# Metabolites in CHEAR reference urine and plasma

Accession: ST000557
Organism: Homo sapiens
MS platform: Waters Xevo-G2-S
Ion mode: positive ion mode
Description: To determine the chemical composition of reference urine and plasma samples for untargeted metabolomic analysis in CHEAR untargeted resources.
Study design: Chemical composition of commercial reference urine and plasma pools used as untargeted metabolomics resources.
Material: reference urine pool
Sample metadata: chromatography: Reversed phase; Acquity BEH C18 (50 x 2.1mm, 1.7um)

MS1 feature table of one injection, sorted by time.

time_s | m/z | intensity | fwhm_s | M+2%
272 | 431.121 | 8.9e2 | 6 | -
272 | 146.063 | 8.4e2 | 8 | -
272 | 238.051 | 7.8e2 | 20 | -
272 | 362.179 | 7.3e2 | 5 | -
272 | 501.086 | 6.5e2 | 20 | -
272 | 382.052 | 4.7e2 | 8 | -
272 | 457.098 | 3.2e2 | 5 | -
273 | 451.090 | 1.1e3 | 4 | -
273 | 436.122 | 1.0e3 | 6 | -
273 | 186.536 | 6.9e2 | 19 | -
273 | 239.056 | 6.6e2 | 16 | -
273 | 403.016 | 6.5e2 | 9 | -
273 | 399.030 | 5.9e2 | 8 | -
273 | 155.069 | 4.9e2 | 7 | -
273 | 184.986 | 4.3e2 | 9 | -
273 | 445.160 | 4.1e2 | 5 | -
273 | 404.117 | 3.1e2 | 11 | -
274 | 429.176 | 1.0e3 | 5 | -
274 | 186.540 | 9.9e2 | 24 | -
274 | 186.958 | 8.6e2 | 10 | -
274 | 413.075 | 4.7e2 | 9 | -
274 | 155.080 | 4.0e2 | 14 | -
274 | 252.206 | 3.8e2 | 9 | -
275 | 502.112 | 8.2e2 | 9 | -
275 | 172.954 | 5.1e2 | 24 | -
275 | 371.163 | 2.8e2 | 7 | -
276 | 275.047 | 1.2e3 | 18 | -
276 | 178.126 | 6.9e2 | 6 | -
276 | 218.213 | 6.8e2 | 4 | -
276 | 168.089 | 5.3e2 | 9 | -
276 | 223.011 | 3.3e2 | 11 | -
277 | 281.087 | 1.5e3 | 4 | -
277 | 170.097 | 1.5e3 | 3 | -
277 | 211.124 | 1.2e3 | 13 | -
277 | 155.074 | 1.1e3 | 7 | -
277 | 171.100 | 1.1e3 | 8 | -
277 | 544.147 | 8.0e2 | 5 | -
277 | 311.990 | 6.3e2 | 10 | -
278 | 130.067 | 1.1e3 | 14 | -
278 | 423.158 | 6.8e2 | 9 | -
278 | 525.122 | 4.3e2 | 8 | -
279 | 254.063 | 1.4e3 | 7 | -
279 | 182.977 | 9.1e2 | 12 | -
279 | 259.027 | 7.3e2 | 9 | -
279 | 350.979 | 7.1e2 | 11 | -
279 | 178.116 | 6.1e2 | 6 | -
279 | 238.055 | 5.9e2 | 12 | -
281 | 158.965 | 1.2e3 | 9 | -
281 | 259.031 | 9.2e2 | 18 | -
281 | 122.549 | 6.6e2 | 7 | -
281 | 81.522 | 6.5e2 | 12 | -
281 | 362.198 | 5.9e2 | 9 | -
282 | 251.101 | 1.3e3 | 6 | -
282 | 375.118 | 4.4e2 | 4 | -
282 | 435.103 | 4.3e2 | 5 | -
283 | 171.105 | 1.5e3 | 9 | -
283 | 434.063 | 1.4e3 | 5 | -
283 | 415.094 | 1.1e3 | 4 | -
283 | 170.093 | 1.1e3 | 8 | -
283 | 601.137 | 1.0e3 | 6 | -
283 | 333.075 | 1.0e3 | 10 | -
283 | 616.148 | 8.9e2 | 4 | -
283 | 127.054 | 5.7e2 | 8 | -
283 | 229.152 | 5.1e2 | 10 | -
284 | 582.135 | 6.4e2 | 5 | -
284 | 950.145 | 5.0e2 | 7 | -
284 | 1006.153 | 4.5e2 | 6 | -
285 | 655.108 | 1.5e3 | 6 | -
285 | 413.101 | 6.9e2 | 13 | -
285 | 122.547 | 6.9e2 | 6 | -
285 | 222.014 | 5.1e2 | 6 | -
285 | 1180.137 | 4.9e2 | 6 | -
285 | 144.101 | 4.5e2 | 10 | -
285 | 312.019 | 3.9e2 | 10 | -
286 | 236.069 | 1.0e3 | 5 | -
286 | 158.955 | 9.1e2 | 21 | -
286 | 141.959 | 9.0e2 | 13 | -
287 | 146.059 | 4.8e2 | 5 | -
288 | 238.045 | 6.2e2 | 8 | -
288 | 186.535 | 5.4e2 | 10 | -
288 | 170.070 | 4.6e2 | 5 | -
289 | 158.191 | 1.2e3 | 5 | -
289 | 143.059 | 9.5e2 | 12 | -
289 | 104.113 | 9.2e2 | 14 | -
289 | 222.027 | 8.7e2 | 7 | -
289 | 251.107 | 8.1e2 | 11 | -
289 | 416.189 | 7.4e2 | 7 | -
289 | 172.975 | 4.6e2 | 13 | -
289 | 168.019 | 4.2e2 | 6 | -
290 | 288.218 | 1.5e3 | 5 | -
290 | 506.112 | 1.3e3 | 7 | -
290 | 372.061 | 8.9e2 | 6 | -
290 | 110.025 | 7.1e2 | 14 | -
290 | 421.125 | 7.1e2 | 9 | -
290 | 259.019 | 6.3e2 | 10 | -
290 | 254.081 | 5.8e2 | 8 | -
290 | 111.018 | 4.4e2 | 6 | -
291 | 154.070 | 1.3e3 | 14 | -
291 | 155.068 | 1.3e3 | 6 | -
291 | 500.111 | 1.0e3 | 8 | -
